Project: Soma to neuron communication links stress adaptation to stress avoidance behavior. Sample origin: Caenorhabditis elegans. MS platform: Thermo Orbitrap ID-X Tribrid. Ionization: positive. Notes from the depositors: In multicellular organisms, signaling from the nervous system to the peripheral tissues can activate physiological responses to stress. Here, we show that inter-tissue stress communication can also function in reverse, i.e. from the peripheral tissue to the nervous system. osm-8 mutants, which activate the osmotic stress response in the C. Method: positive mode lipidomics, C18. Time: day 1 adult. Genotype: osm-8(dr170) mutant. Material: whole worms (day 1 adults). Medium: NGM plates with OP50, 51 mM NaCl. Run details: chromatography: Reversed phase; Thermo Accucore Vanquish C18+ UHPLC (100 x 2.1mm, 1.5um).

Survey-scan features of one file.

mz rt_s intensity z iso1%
304.1754 934 2.0e5 - -
686.5718 934 1.8e5 1 63
786.6367 934 1.5e5 - -
584.5247 934 1.0e5 - -
784.5848 935 7.3e5 1 50
840.6476 935 1.7e5 - -
838.6328 935 1.6e5 - -
760.6212 937 6.0e5 1 53
836.6135 937 3.1e5 1 52
766.5743 937 2.3e5 1 54
796.5849 938 7.0e5 1 59
329.1570 938 1.1e5 - -
768.5900 940 4.5e5 1 51
610.5404 940 2.4e5 1 46
757.5931 940 2.2e5 1 40
688.5875 940 1.3e5 - -
383.1677 940 1.2e5 - -
660.5562 941 6.4e5 1 40
798.6369 941 2.9e5 1 65
294.1911 941 1.8e5 - -
665.5116 941 1.6e5 - -
677.5114 943 6.5e5 1 47
700.5875 943 6.1e5 1 54
969.7114 943 4.9e5 1 66
852.6473 943 2.6e5 1 61
376.1966 943 1.4e5 - -
358.2952 943 9.7e4 - -
752.5558 944 1.0e6 1 55
418.2435 944 2.5e5 - -
831.6944 944 1.8e5 - -
934.6527 944 1.7e5 - -
301.1646 944 1.4e5 - -
407.2470 944 1.2e5 - -
269.1387 944 1.1e5 - -
817.6789 946 3.3e5 1 50
494.4931 946 3.0e5 1 46
290.1598 946 2.9e5 - -
466.2645 946 1.3e5 - -
1476.1366 947 9.9e5 1 89
596.5612 947 5.1e5 1 50
808.5849 947 5.0e5 1 57
761.6526 947 3.2e5 1 53
720.5539 947 3.2e5 1 43
578.5505 947 2.8e5 - -
267.1591 947 2.1e5 - -
377.2283 947 1.2e5 - -
768.5509 949 4.8e5 1 48
1492.1313 949 4.2e5 1 93
1446.1259 949 2.7e5 1 81
719.5789 949 2.1e5 - -
623.5245 949 1.4e5 - -
791.6274 949 1.3e5 - -
833.6745 949 1.1e5 1 76
826.6298 949 1.0e5 - -
1463.1233 950 3.2e5 - -
658.5617 950 2.8e5 1 37
686.5930 950 1.5e5 1 58
663.5171 950 1.2e5 - -
738.5405 952 2.7e5 1 43
776.5558 952 2.2e5 1 50
788.6431 953 5.9e5 - -
791.6638 953 3.2e5 1 51
784.5850 953 3.1e5 - -
649.5597 953 1.6e5 - -
760.6211 955 4.3e5 1 48
844.6897 955 2.0e5 1 77
901.7367 955 1.3e5 - -
628.5875 957 9.0e5 1 42
814.5910 957 1.4e5 - -
406.3037 958 1.0e5 - -
477.2800 958 9.6e4 - -
742.6555 960 9.5e5 1 49
664.5876 960 2.2e5 - -
641.5113 960 2.2e5 1 48
806.6829 960 1.6e5 - -
936.6686 960 1.5e5 - -
339.1414 960 1.1e5 - -
327.1413 960 1.1e5 - -
257.1682 960 1.0e5 - -
796.5851 961 4.3e5 1 51
766.5738 961 4.1e5 1 51
511.5084 963 5.1e5 - -
835.6896 964 6.8e5 1 57
332.2068 964 2.8e5 - -
478.3010 964 2.3e5 - -
598.5405 964 1.4e5 - -
831.7030 966 7.1e5 1 52
712.6447 966 3.6e5 - -
624.5928 966 1.6e5 - -
772.6207 967 8.3e5 1 47
691.5845 967 7.0e5 1 44
776.6158 967 5.0e5 1 48
756.7073 967 4.7e5 1 42
497.5291 967 2.0e5 - -
770.7229 967 1.5e5 - -
425.2145 967 1.0e5 - -
499.2513 967 9.8e4 - -
1460.1386 967 9.8e4 - -
864.6473 969 4.4e5 1 71
738.5405 969 3.7e5 1 44
